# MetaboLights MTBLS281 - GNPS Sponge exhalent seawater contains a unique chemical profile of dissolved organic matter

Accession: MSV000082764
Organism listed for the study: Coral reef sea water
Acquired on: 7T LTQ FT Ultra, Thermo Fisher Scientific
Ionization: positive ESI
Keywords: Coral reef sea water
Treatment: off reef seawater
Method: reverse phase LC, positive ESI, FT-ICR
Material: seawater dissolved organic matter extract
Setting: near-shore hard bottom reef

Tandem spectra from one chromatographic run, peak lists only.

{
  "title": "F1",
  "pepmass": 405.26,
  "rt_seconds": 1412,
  "mz_values": [388.256, 387.174, 378.314, 373.044, 369.178, 362.067, 361.169, 359.251, 346.157, 345.366, 341.160, 335.337, 333.188, 323.311, 312.960, 305.187, 293.139, 277.213, 273.106, 260.132, 259.098, 205.261],
  "intensity_values": [6, 100, 4, 3, 4, 5, 10, 12, 2, 4, 6, 3, 4, 4, 3, 10, 18, 7, 2, 3, 3, 4]
}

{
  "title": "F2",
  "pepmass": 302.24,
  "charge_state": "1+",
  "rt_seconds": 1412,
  "mz_values": [287.108, 285.125, 284.142, 282.966, 274.172, 261.178, 260.169, 259.074, 258.119, 257.151, 256.186, 246.138, 242.094, 231.909, 217.101, 187.947, 164.070],
  "intensity_values": [2, 7, 100, 4, 7, 2, 6, 4, 4, 5, 9, 7, 4, 3, 5, 2, 3]
}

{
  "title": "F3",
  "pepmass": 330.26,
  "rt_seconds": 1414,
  "mz_values": [313.135, 312.146, 293.971, 287.273, 285.182, 284.065],
  "intensity_values": [8, 100, 4, 2, 3, 4]
}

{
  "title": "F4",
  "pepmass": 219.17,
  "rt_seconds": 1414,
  "mz_values": [203.030, 202.148, 201.011, 191.040, 189.089, 177.974, 177.070, 176.074, 175.086, 163.081, 161.079, 159.089, 149.160, 147.067, 145.012, 137.115, 135.054, 121.076, 118.923, 109.102, 105.038, 97.118],
  "intensity_values": [100, 10, 72, 12, 5, 13, 91, 18, 29, 31, 25, 25, 21, 8, 14, 5, 26, 19, 5, 6, 4, 6]
}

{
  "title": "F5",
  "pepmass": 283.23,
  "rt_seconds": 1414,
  "mz_values": [268.288, 266.000, 265.038, 255.180, 251.102, 247.179, 241.112, 239.099, 237.981, 237.073, 233.216, 227.017, 223.042, 219.119, 210.834, 199.198, 197.162, 187.148, 173.085, 169.158, 153.177, 149.139],
  "intensity_values": [7, 12, 100, 5, 63, 14, 8, 8, 3, 9, 4, 4, 3, 3, 6, 5, 6, 8, 3, 3, 4, 3]
}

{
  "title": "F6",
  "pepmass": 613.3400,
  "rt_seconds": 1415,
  "mz_values": [596.163, 595.245, 594.277, 577.312, 570.652, 569.259, 568.270, 567.206, 557.396, 550.930, 549.158, 537.201, 513.307, 489.201, 485.266, 455.383, 443.411, 413.133, 394.058, 357.119, 263.101, 246.067],
  "intensity_values": [13, 100, 11, 35, 11, 15, 14, 23, 10, 17, 9, 15, 13, 11, 73, 10, 11, 13, 10, 16, 12, 13]
}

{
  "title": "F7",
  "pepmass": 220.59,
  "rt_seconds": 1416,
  "mz_values": [205.257, 203.993, 203.049, 202.093, 193.235, 192.064, 191.201, 179.099, 177.979, 177.105, 176.026, 175.123, 173.991, 164.823, 163.092, 162.009, 151.112, 149.963, 148.923, 147.168, 136.066, 80.972],
  "intensity_values": [22, 25, 100, 89, 40, 23, 11, 44, 46, 35, 18, 30, 12, 50, 15, 15, 12, 9, 9, 8, 8, 9]
}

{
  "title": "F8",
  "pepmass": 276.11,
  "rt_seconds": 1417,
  "mz_values": [259.221, 258.093, 257.089, 254.897, 248.120, 246.018, 244.114, 234.167, 232.051, 230.181, 218.279, 217.245, 216.118, 206.133, 205.172, 204.187, 203.137, 192.224, 168.104, 166.116, 161.938, 138.112],
  "intensity_values": [20, 100, 7, 9, 19, 5, 27, 23, 12, 38, 10, 8, 19, 7, 18, 14, 7, 15, 16, 5, 6, 7]
}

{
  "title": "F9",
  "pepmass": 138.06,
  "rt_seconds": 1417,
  "mz_values": [120.952, 119.886, 111.033, 109.921, 105.920, 96.874, 96.015, 68.953],
  "intensity_values": [19, 18, 5, 25, 3, 32, 100, 6]
}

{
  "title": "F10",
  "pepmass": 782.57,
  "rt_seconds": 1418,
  "mz_values": [764.901, 764.122, 763.415, 761.054, 752.044, 746.984, 736.040, 729.612, 722.703, 720.513, 710.476, 701.245, 666.563, 636.454, 609.201, 593.102, 546.038, 462.194, 457.741, 446.026, 370.173, 341.388],
  "intensity_values": [16, 100, 42, 31, 17, 43, 16, 16, 21, 35, 68, 28, 20, 71, 10, 24, 18, 11, 22, 10, 27, 48]
}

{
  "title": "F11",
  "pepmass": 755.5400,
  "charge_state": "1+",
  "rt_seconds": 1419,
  "mz_values": [737.814, 737.054, 723.357, 719.027, 696.357, 695.441, 685.340, 646.581, 641.846, 627.865, 627.190, 620.273, 572.296, 571.527, 553.307, 550.388, 549.700, 513.182, 490.049, 479.511, 474.139, 448.031],
  "intensity_values": [15, 24, 6, 20, 100, 22, 3, 9, 4, 4, 9, 4, 18, 5, 6, 3, 4, 5, 6, 4, 7, 3]
}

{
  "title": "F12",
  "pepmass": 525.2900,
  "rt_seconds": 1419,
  "mz_values": [516.285, 508.033, 507.174, 503.306, 493.456, 489.199, 487.076, 481.340, 480.458, 479.331, 471.419, 467.285, 465.153, 463.516, 460.818, 447.326, 443.331, 427.252, 399.146, 397.368, 379.160, 332.219],
  "intensity_values": [6, 6, 100, 5, 5, 15, 6, 16, 5, 8, 5, 5, 7, 5, 10, 5, 5, 9, 6, 12, 5, 5]
}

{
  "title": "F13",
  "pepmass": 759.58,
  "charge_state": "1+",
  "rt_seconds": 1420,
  "mz_values": [750.723, 742.462, 741.556, 740.947, 723.354, 716.320, 701.167, 697.206, 658.719, 640.754, 631.358, 614.334, 612.902, 604.065, 473.432, 459.006, 439.229, 415.145, 331.176, 315.315, 307.970, 293.259],
  "intensity_values": [16, 19, 21, 100, 24, 12, 9, 11, 16, 20, 22, 9, 21, 15, 10, 11, 11, 13, 11, 12, 12, 10]
}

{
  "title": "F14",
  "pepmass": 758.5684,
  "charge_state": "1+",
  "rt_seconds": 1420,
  "mz_values": [741.084, 740.324, 739.771, 723.222, 722.347, 715.745, 712.083, 709.234, 700.106, 699.191, 698.474, 695.302, 679.181, 677.573, 639.264, 631.154, 627.172, 611.904, 567.632, 529.694, 419.394, 407.074],
  "intensity_values": [11, 100, 24, 14, 8, 12, 8, 8, 16, 10, 13, 14, 8, 12, 15, 11, 17, 14, 10, 7, 12, 8]
}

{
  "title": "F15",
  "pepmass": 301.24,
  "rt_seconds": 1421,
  "mz_values": [287.264, 286.078, 284.157, 283.141, 282.232, 273.112, 269.083, 265.065, 259.215, 256.077, 255.139, 242.238, 241.200, 240.261, 227.121, 205.212, 199.144, 195.192, 179.143, 159.071],
  "intensity_values": [2, 3, 8, 100, 4, 10, 4, 4, 3, 2, 12, 3, 8, 2, 3, 2, 2, 2, 2, 3]
}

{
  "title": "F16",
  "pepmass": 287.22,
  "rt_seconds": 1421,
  "mz_values": [270.128, 269.170, 259.215, 255.983, 255.158, 251.232, 245.063, 244.188, 243.025, 242.168, 240.914, 229.232, 227.204, 226.124, 217.154, 214.995, 213.197, 211.036, 201.082, 184.124, 142.162, 127.945],
  "intensity_values": [11, 100, 7, 3, 3, 3, 3, 5, 4, 3, 8, 6, 10, 3, 4, 5, 5, 4, 3, 3, 3, 10]
}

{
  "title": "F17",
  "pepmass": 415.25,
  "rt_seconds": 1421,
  "mz_values": [398.096, 397.237, 396.424, 387.210, 382.688, 379.123, 371.326, 369.186, 361.330, 358.422, 355.112, 354.425, 351.347, 344.183, 315.155, 313.093, 311.273, 302.986, 288.127, 287.230, 213.206, 199.240],
  "intensity_values": [17, 100, 10, 16, 5, 22, 14, 12, 5, 5, 10, 10, 8, 5, 5, 5, 5, 12, 6, 11, 5, 5]
}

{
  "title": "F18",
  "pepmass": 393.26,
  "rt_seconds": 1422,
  "mz_values": [376.179, 375.165, 365.247, 349.067, 347.087, 333.091, 319.314, 312.206, 293.118, 289.087, 265.021, 259.036, 251.075, 249.229, 247.062, 239.122, 236.966, 221.150, 219.127, 203.131, 191.205, 149.076],
  "intensity_values": [4, 34, 4, 4, 56, 3, 3, 2, 2, 5, 100, 2, 3, 3, 5, 4, 10, 45, 14, 3, 9, 3]
}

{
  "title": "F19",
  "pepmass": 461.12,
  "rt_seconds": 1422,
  "mz_values": [445.009, 443.139, 442.273, 433.463, 425.170, 418.261, 417.222, 416.215, 415.273, 414.660, 403.156, 397.343, 381.251, 333.159, 316.281, 315.224, 287.202, 278.995, 277.076, 260.273, 230.290, 164.999],
  "intensity_values": [5, 100, 34, 6, 29, 8, 10, 20, 6, 12, 7, 9, 6, 35, 15, 33, 9, 9, 24, 8, 6, 18]
}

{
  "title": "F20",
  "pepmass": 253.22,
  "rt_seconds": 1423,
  "mz_values": [236.173, 235.129, 232.952, 224.970, 220.968, 217.070, 210.862, 209.104, 207.126, 197.085, 195.054, 194.086, 193.145, 188.988, 182.945, 181.000, 174.975, 163.951, 161.161, 157.095, 125.126, 119.019],
  "intensity_values": [10, 100, 3, 8, 4, 15, 6, 7, 10, 20, 5, 5, 8, 3, 6, 3, 23, 3, 4, 3, 5, 3]
}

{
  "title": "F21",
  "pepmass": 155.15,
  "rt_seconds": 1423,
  "mz_values": [138.085, 137.031, 126.939, 125.968, 113.871, 112.994, 112.012, 108.960, 94.976],
  "intensity_values": [7, 49, 19, 5, 100, 23, 6, 19, 9]
}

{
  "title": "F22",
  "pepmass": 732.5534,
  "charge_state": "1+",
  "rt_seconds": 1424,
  "mz_values": [723.913, 715.141, 714.236, 696.943, 696.400, 695.008, 687.858, 682.019, 670.566, 668.349, 663.796, 651.118, 634.739, 605.396, 598.047, 588.194, 545.266, 496.172, 476.307, 380.263, 372.179, 341.164],
  "intensity_values": [20, 17, 93, 19, 100, 19, 43, 18, 21, 17, 22, 15, 28, 16, 16, 26, 13, 34, 24, 14, 16, 13]
}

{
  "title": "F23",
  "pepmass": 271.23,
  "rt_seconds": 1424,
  "mz_values": [254.128, 253.057, 243.103, 235.196, 229.111, 225.082, 217.128, 215.198, 213.011, 212.040, 211.102, 207.165, 201.145, 199.150, 188.973, 184.971, 175.013, 163.064, 159.146, 149.095, 147.016, 109.081],
  "intensity_values": [10, 100, 16, 17, 24, 12, 9, 16, 4, 6, 6, 4, 5, 3, 16, 9, 11, 8, 7, 5, 6, 4]
}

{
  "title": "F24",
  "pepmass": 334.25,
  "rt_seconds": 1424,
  "mz_values": [317.219, 316.125, 306.336, 302.355, 298.337, 291.084, 290.288, 288.221, 287.062, 280.137, 279.207, 278.173, 274.240, 272.326, 260.148, 252.264, 245.886, 245.129, 219.200, 212.137, 170.192, 163.071],
  "intensity_values": [17, 81, 3, 6, 18, 3, 7, 10, 3, 100, 4, 2, 12, 2, 8, 4, 2, 2, 3, 2, 2, 3]
}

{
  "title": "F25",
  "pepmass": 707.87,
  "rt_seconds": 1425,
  "mz_values": [691.091, 690.228, 689.297, 672.576, 671.121, 670.497, 663.363, 662.291, 657.221, 649.337, 641.995, 632.202, 619.372, 594.250, 591.403, 579.421, 544.180, 522.115, 484.403, 376.078, 358.234, 318.214],
  "intensity_values": [12, 26, 100, 34, 43, 21, 17, 44, 14, 12, 18, 13, 21, 25, 13, 25, 21, 14, 16, 14, 17, 17]
}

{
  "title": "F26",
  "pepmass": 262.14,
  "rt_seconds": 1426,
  "mz_values": [248.159, 247.108, 246.164, 245.190, 244.087, 243.185, 219.266, 218.119, 216.040, 207.045, 206.036, 204.190, 203.203, 202.123, 192.038, 191.159, 189.210, 188.081, 159.991, 146.953, 145.875],
  "intensity_values": [5, 66, 6, 3, 29, 3, 4, 2, 9, 4, 100, 2, 14, 30, 2, 3, 2, 5, 2, 3, 7]
}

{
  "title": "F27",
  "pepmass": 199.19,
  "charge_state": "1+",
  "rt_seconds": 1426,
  "mz_values": [182.203, 180.997, 171.180, 164.062, 138.955, 129.083, 126.138, 125.036, 122.164, 110.984, 108.061, 99.890, 97.984, 96.995, 96.052, 95.043, 93.959, 86.070, 83.989, 82.874, 82.008, 69.036],
  "intensity_values": [9, 100, 27, 24, 14, 9, 15, 8, 18, 18, 19, 15, 28, 19, 14, 11, 10, 10, 33, 19, 9, 11]
}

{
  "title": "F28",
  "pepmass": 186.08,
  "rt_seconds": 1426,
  "mz_values": [170.886, 169.208, 168.037, 159.070, 155.917, 144.079, 141.013, 140.085, 138.065, 130.134, 126.925, 126.000, 59.928],
  "intensity_values": [3, 2, 100, 2, 2, 32, 2, 9, 5, 5, 12, 24, 2]
}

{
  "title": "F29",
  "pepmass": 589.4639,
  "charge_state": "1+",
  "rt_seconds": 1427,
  "mz_values": [572.749, 572.130, 571.360, 560.922, 554.172, 553.120, 547.540, 545.285, 543.155, 518.373, 515.386, 509.237, 489.278, 477.023, 461.158, 459.029, 449.068, 443.261, 433.150, 313.249, 292.981, 219.155],
  "intensity_values": [6, 25, 100, 5, 10, 31, 5, 90, 10, 7, 19, 14, 12, 6, 20, 7, 6, 6, 8, 32, 31, 17]
}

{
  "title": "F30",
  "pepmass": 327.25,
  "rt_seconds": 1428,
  "mz_values": [310.974, 310.254, 309.157, 299.141, 298.207, 291.253, 283.169, 282.274, 281.225, 269.226, 268.143, 267.112, 263.182, 253.044, 251.133, 244.962, 243.145, 227.181, 226.270, 215.013, 212.994, 200.150],
  "intensity_values": [3, 18, 100, 11, 6, 13, 5, 3, 8, 3, 3, 10, 4, 4, 4, 4, 4, 5, 11, 4, 3, 3]
}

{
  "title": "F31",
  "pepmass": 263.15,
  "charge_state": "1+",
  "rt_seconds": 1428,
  "mz_values": [248.133, 247.152, 246.056, 245.100, 244.099, 235.018, 233.213, 227.081, 220.880, 220.113, 219.105, 218.154, 217.122, 207.006, 206.050, 204.095, 203.117, 202.118, 166.956, 147.109, 145.978, 104.918],
  "intensity_values": [38, 25, 18, 100, 9, 22, 6, 13, 6, 5, 7, 6, 19, 51, 37, 10, 28, 14, 7, 8, 7, 5]
}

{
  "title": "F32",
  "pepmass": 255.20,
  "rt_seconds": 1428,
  "mz_values": [240.194, 238.115, 237.127, 236.070, 227.151, 222.933, 222.206, 219.265, 213.749, 213.015, 211.104, 210.167, 209.057, 205.114, 199.257, 196.123, 195.077, 194.127, 187.127, 185.084, 177.008, 121.130],
  "intensity_values": [4, 12, 100, 3, 7, 67, 4, 11, 3, 6, 9, 3, 12, 16, 13, 9, 7, 5, 6, 5, 25, 6]
}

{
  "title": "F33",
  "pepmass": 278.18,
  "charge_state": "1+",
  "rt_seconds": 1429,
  "mz_values": [263.011, 260.055, 250.148, 236.166, 235.090, 219.190],
  "intensity_values": [4, 10, 3, 100, 20, 4]
}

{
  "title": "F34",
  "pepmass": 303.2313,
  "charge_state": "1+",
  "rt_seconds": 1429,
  "mz_values": [286.145, 285.200, 275.147, 267.253, 258.138, 257.166, 223.158, 209.023, 190.992, 181.041, 149.131, 120.960],
  "intensity_values": [5, 100, 2, 5, 3, 4, 5, 2, 2, 5, 4, 3]
}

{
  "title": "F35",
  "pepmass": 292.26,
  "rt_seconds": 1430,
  "mz_values": [277.225, 275.118, 274.050, 263.961, 257.238, 256.008, 248.241, 247.113, 246.198, 234.297, 232.188, 219.173, 206.223, 192.124, 158.891],
  "intensity_values": [3, 9, 32, 3, 3, 5, 2, 4, 4, 2, 3, 100, 3, 2, 2]
}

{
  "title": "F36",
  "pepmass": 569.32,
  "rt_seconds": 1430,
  "mz_values": [553.139, 552.132, 551.154, 550.464, 541.312, 540.557, 539.128, 537.618, 533.200, 532.440, 526.250, 525.487, 524.984, 522.770, 507.340, 467.902, 443.172, 441.208, 414.151, 408.253, 382.145, 331.103],
  "intensity_values": [9, 18, 100, 37, 12, 28, 11, 15, 11, 8, 13, 27, 11, 15, 8, 9, 14, 29, 9, 9, 8, 9]
}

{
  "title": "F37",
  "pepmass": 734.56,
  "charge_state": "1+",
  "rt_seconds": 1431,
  "mz_values": [717.038, 716.483, 699.082, 697.914, 691.807, 690.200, 678.733, 675.188, 662.677, 646.330, 624.082, 620.509, 607.632, 607.089, 605.597, 574.114, 571.273, 508.414, 480.582, 479.410, 433.232, 381.005],
  "intensity_values": [14, 100, 23, 43, 7, 22, 7, 9, 8, 16, 7, 8, 20, 19, 7, 7, 8, 22, 9, 10, 20, 9]
}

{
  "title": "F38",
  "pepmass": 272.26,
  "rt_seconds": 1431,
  "mz_values": [255.189, 254.045, 245.124, 243.816, 241.206, 240.025, 235.939, 231.069, 229.991, 229.203, 228.175, 226.093, 216.124, 213.016, 212.097, 202.220, 201.106, 198.168, 175.102, 173.068, 172.164, 90.076],
  "intensity_values": [100, 84, 10, 13, 6, 6, 6, 20, 20, 7, 13, 14, 17, 15, 14, 8, 10, 6, 5, 7, 7, 8]
}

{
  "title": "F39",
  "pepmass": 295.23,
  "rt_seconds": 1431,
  "mz_values": [280.024, 278.144, 277.171, 272.879, 268.211, 267.211, 264.896, 263.328, 259.253, 253.187, 251.302, 250.098, 249.136, 239.083, 237.034, 236.081, 235.270, 232.907, 226.926, 220.999, 211.172, 173.139],
  "intensity_values": [7, 13, 100, 2, 3, 14, 3, 5, 11, 7, 3, 3, 17, 30, 5, 3, 5, 4, 4, 8, 3, 7]
}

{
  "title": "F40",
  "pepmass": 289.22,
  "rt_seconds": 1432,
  "mz_values": [272.106, 271.154, 267.797, 261.064, 259.128, 252.991, 247.101, 245.072, 243.062, 233.147, 231.220, 230.101, 229.152, 227.990, 215.276, 210.934, 204.997, 199.180, 189.228, 163.146, 151.088, 145.066],
  "intensity_values": [12, 100, 4, 10, 6, 10, 6, 9, 11, 3, 4, 4, 5, 6, 4, 5, 3, 5, 8, 3, 5, 3]
}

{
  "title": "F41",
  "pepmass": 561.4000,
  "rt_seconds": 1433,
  "mz_values": [544.086, 543.103, 533.065, 526.427, 525.188, 523.117, 519.396, 517.327, 515.072, 511.713, 503.201, 501.370, 499.509, 498.286, 495.140, 473.341, 463.231, 433.237, 412.737, 387.065, 343.340, 299.250],
  "intensity_values": [35, 100, 12, 6, 26, 10, 9, 25, 11, 13, 11, 7, 19, 6, 6, 9, 8, 13, 11, 8, 7, 6]
}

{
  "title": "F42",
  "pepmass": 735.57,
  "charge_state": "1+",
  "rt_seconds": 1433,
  "mz_values": [719.011, 717.384, 716.683, 707.579, 699.404, 698.833, 693.094, 688.842, 663.672, 653.199, 637.411, 619.342, 607.348, 573.367, 567.256, 564.503, 509.221, 505.245, 472.133, 462.242, 446.280, 210.981],
  "intensity_values": [27, 100, 45, 17, 9, 12, 11, 10, 11, 19, 18, 17, 17, 8, 10, 15, 9, 14, 12, 9, 10, 13]
}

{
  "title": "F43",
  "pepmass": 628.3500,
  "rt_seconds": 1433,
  "mz_values": [619.929, 619.060, 611.107, 610.594, 609.961, 593.207, 592.349, 591.729, 585.117, 584.333, 578.303, 570.116, 568.251, 564.359, 501.366, 500.658, 496.402, 405.195, 344.059, 315.327, 301.277, 220.140],
  "intensity_values": [14, 12, 11, 40, 100, 14, 32, 10, 18, 38, 21, 14, 10, 18, 17, 10, 17, 24, 11, 11, 20, 10]
}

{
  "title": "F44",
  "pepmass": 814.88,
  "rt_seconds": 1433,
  "mz_values": [797.228, 796.297, 782.181, 770.213, 762.641, 756.402, 755.135, 754.419, 752.282, 736.695, 733.056, 709.235, 695.006, 687.835, 687.173, 579.142, 540.930, 532.161, 502.280, 476.386, 444.343, 269.259],
  "intensity_values": [18, 95, 31, 27, 25, 37, 16, 100, 46, 23, 16, 13, 25, 14, 91, 13, 12, 13, 13, 20, 17, 16]
}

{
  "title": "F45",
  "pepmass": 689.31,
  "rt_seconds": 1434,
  "mz_values": [672.227, 671.336, 670.535, 661.148, 656.765, 653.432, 647.198, 645.093, 642.480, 594.105, 572.324, 561.953, 561.076, 545.411, 527.412, 489.305, 461.103, 451.327, 445.298, 429.316, 391.355, 302.139],
  "intensity_values": [30, 100, 75, 94, 27, 90, 35, 72, 28, 33, 21, 40, 57, 22, 21, 28, 59, 35, 28, 34, 21, 29]
}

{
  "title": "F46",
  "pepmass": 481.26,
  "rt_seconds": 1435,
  "mz_values": [481.256, 464.364, 463.129, 462.278, 459.955, 453.312, 450.224, 445.243, 443.135, 437.507, 435.208, 427.083, 421.204, 420.234, 417.250, 412.388, 400.926, 353.251, 351.165, 323.395, 319.366, 295.176],
  "intensity_values": [100, 12, 72, 38, 7, 9, 4, 15, 5, 7, 11, 7, 5, 4, 7, 4, 5, 7, 5, 6, 4, 4]
}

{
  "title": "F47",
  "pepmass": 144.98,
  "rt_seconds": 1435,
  "mz_values": [129.904, 128.165, 126.926, 118.051, 117.081, 115.044, 112.055, 103.018, 102.013, 99.944, 98.931, 89.037, 87.968, 86.003, 84.968, 83.001, 73.916, 73.073, 59.911],
  "intensity_values": [9, 4, 100, 9, 4, 12, 4, 7, 9, 3, 42, 9, 31, 30, 44, 6, 5, 10, 5]
}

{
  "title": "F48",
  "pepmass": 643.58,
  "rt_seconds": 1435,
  "mz_values": [626.281, 625.112, 623.677, 610.138, 607.104, 599.438, 585.101, 583.970, 583.361, 579.425, 563.444, 545.335, 544.191, 542.272, 530.468, 516.462, 515.107, 499.196, 483.433, 413.303, 401.111, 309.088],
  "intensity_values": [38, 100, 13, 9, 10, 31, 9, 10, 9, 10, 18, 11, 10, 13, 13, 11, 21, 15, 12, 12, 12, 13]
}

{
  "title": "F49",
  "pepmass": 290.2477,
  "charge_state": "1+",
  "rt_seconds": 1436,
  "mz_values": [273.238, 272.049, 262.141, 248.180, 246.042, 244.112, 231.135, 230.088, 220.177, 219.169, 203.222, 202.181, 177.143, 175.161, 134.950, 121.022, 119.020, 107.138, 94.945, 92.940, 91.061, 88.097],
  "intensity_values": [9, 21, 8, 5, 3, 7, 3, 4, 3, 3, 6, 3, 100, 23, 52, 28, 3, 6, 15, 5, 3, 3]
}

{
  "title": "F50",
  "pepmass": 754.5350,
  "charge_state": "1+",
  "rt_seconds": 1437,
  "mz_values": [737.236, 736.085, 711.522, 706.316, 700.741, 699.833, 695.339, 674.226, 624.650, 579.245, 571.459, 549.280, 520.790, 498.379, 443.167, 439.378, 397.978, 305.214],
  "intensity_values": [8, 18, 2, 3, 2, 6, 100, 6, 2, 3, 28, 3, 3, 3, 4, 3, 3, 3]
}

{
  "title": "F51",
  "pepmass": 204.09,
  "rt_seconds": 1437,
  "mz_values": [189.081, 187.130, 185.982, 176.105, 167.995, 162.985, 161.989, 159.068, 148.145, 144.007, 138.009, 125.879, 83.871],
  "intensity_values": [17, 3, 100, 6, 39, 3, 9, 2, 3, 4, 8, 72, 5]
}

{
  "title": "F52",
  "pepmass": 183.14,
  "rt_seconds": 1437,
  "mz_values": [168.191, 165.992, 165.013, 162.173, 155.147, 151.065, 147.070, 141.990, 141.101, 140.023, 139.163, 124.016, 122.990, 118.868, 113.062, 112.132, 104.991, 100.943, 98.930, 84.915, 73.893, 56.920],
  "intensity_values": [6, 9, 100, 6, 30, 5, 8, 98, 21, 11, 4, 16, 13, 3, 5, 5, 4, 11, 4, 6, 10, 4]
}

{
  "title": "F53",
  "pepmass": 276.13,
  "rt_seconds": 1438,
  "mz_values": [261.216, 259.210, 258.130, 257.246, 248.244, 247.077, 246.190, 239.925, 239.165, 234.031, 232.173, 231.066, 230.194, 226.170, 219.251, 217.111, 216.003, 213.175, 205.054, 204.237, 201.225, 191.948],
  "intensity_values": [9, 27, 100, 9, 16, 5, 5, 9, 9, 12, 14, 7, 23, 5, 5, 11, 26, 9, 11, 12, 5, 6]
}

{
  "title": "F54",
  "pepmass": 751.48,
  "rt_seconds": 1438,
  "mz_values": [733.200, 724.531, 716.226, 715.012, 712.512, 697.997, 679.849, 663.414, 655.391, 654.643, 651.244, 623.302, 596.220, 569.477, 551.196, 549.316, 539.421, 537.316, 526.082, 463.045, 439.480, 294.090],
  "intensity_values": [36, 6, 6, 6, 4, 6, 5, 6, 5, 5, 6, 6, 5, 4, 100, 5, 5, 6, 7, 8, 6, 4]
}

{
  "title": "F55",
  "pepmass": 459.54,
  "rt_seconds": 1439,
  "mz_values": [442.438, 441.065, 429.111, 426.931, 424.073, 423.285, 422.740, 418.041, 416.422, 415.083, 406.017, 401.274, 400.091, 399.279, 398.056, 397.280, 379.291, 371.361, 365.297, 345.111, 332.362, 169.009],
  "intensity_values": [27, 100, 9, 14, 13, 17, 7, 6, 11, 12, 5, 6, 7, 14, 6, 9, 6, 7, 5, 5, 5, 6]
}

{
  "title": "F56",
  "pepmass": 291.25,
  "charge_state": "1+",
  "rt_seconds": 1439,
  "mz_values": [274.112, 273.121, 255.190, 249.186, 248.045, 247.168, 245.206, 232.149, 219.999, 178.201, 177.120, 176.173, 175.104, 173.147, 148.184, 136.036, 135.031, 122.020, 120.981, 96.084, 95.062, 92.958],
  "intensity_values": [16, 94, 11, 7, 9, 7, 8, 7, 7, 72, 100, 14, 29, 8, 6, 32, 42, 10, 43, 6, 25, 6]
}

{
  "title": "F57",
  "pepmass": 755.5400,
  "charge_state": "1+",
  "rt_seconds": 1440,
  "mz_values": [755.535, 741.948, 738.003, 737.305, 719.007, 711.459, 696.370, 695.404, 647.023, 635.149, 628.741, 627.351, 626.228, 595.363, 572.482, 571.404, 541.247, 519.076, 501.333, 440.431, 345.234, 225.140],
  "intensity_values": [5, 4, 11, 23, 6, 20, 100, 17, 4, 4, 5, 7, 8, 4, 10, 4, 5, 4, 4, 4, 5, 5]
}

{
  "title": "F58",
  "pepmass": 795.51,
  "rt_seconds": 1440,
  "mz_values": [777.261, 751.214, 749.274, 741.345, 738.494, 737.313, 727.240, 721.690, 721.110, 714.501, 697.042, 682.948, 667.781, 667.218, 595.309, 560.952, 546.949, 477.495, 432.103, 328.137, 313.297, 301.310],
  "intensity_values": [53, 18, 34, 17, 11, 18, 22, 17, 29, 23, 17, 12, 11, 33, 100, 11, 10, 10, 21, 15, 33, 25]
}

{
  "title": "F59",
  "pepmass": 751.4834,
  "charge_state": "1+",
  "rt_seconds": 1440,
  "mz_values": [742.723, 735.276, 734.240, 733.486, 726.846, 714.005, 708.302, 684.362, 681.179, 680.356, 667.131, 635.008, 633.925, 625.403, 613.585, 606.925, 600.510, 590.618, 566.004, 552.463, 551.205, 496.483],
  "intensity_values": [14, 17, 34, 25, 8, 17, 20, 6, 6, 24, 8, 7, 11, 8, 10, 9, 7, 5, 10, 100, 75, 13]
}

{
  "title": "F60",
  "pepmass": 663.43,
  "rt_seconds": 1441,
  "mz_values": [654.832, 646.388, 645.391, 631.158, 628.438, 627.648, 626.814, 619.406, 618.064, 603.632, 601.184, 583.426, 551.200, 535.097, 499.465, 464.341, 463.249, 437.143, 419.393, 393.033, 361.056, 343.228],
  "intensity_values": [6, 4, 13, 2, 3, 5, 3, 5, 4, 4, 5, 4, 4, 5, 4, 11, 100, 4, 4, 3, 3, 3]
}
